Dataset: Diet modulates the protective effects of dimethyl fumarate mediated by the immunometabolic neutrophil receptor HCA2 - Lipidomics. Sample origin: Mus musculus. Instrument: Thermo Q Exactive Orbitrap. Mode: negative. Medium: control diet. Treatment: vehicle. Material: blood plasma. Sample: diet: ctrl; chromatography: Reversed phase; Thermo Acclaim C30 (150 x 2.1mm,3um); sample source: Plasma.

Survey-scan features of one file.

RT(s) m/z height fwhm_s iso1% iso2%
419 832.540 5.0e5 11 48 18
419 1028.508 4.5e5 10 49 16
419 738.508 4.1e5 11 47 12
419 1096.493 2.9e5 11 54 21
419 806.498 2.2e5 14 54 -
419 1164.481 2.2e5 11 60 -
419 900.527 1.7e5 9 - -
419 1232.468 1.4e5 11 - -
419 1300.453 1.1e5 14 53 -
419 1368.442 7.8e4 13 55 -
419 1018.481 6.9e4 6 - -
419 1172.477 6.6e4 6 - -
419 866.556 6.3e4 14 48 -
419 1436.433 5.1e4 6 - -
419 841.536 4.8e4 8 - -
419 1181.470 4.0e4 6 - -
421 1191.771 5.0e5 11 84 30
421 960.520 4.8e5 14 52 19
421 969.610 4.5e5 11 64 22
421 1189.756 2.3e5 11 74 -
421 1254.767 1.9e5 11 89 -
421 1227.748 1.8e5 8 73 -
421 652.456 1.3e5 13 36 -
421 1237.777 7.4e4 8 - -
421 868.570 7.0e4 19 54 -
421 961.604 6.7e4 8 - -
421 718.549 6.6e4 10 - -
421 1355.670 5.9e4 18 - -
421 828.480 5.8e4 10 - -
421 1044.481 4.8e4 19 - -
421 1178.500 4.5e4 10 - -
424 966.548 5.9e5 12 47 16
424 1506.754 4.2e5 14 75 42
424 1034.536 3.8e5 14 43 16
424 1574.740 1.4e5 12 116 62
424 925.507 1.3e5 12 52 -
424 592.435 7.8e4 14 - -
424 1696.075 5.5e4 11 - -
424 1061.479 5.2e4 12 - -
424 1110.464 4.8e4 21 85 70
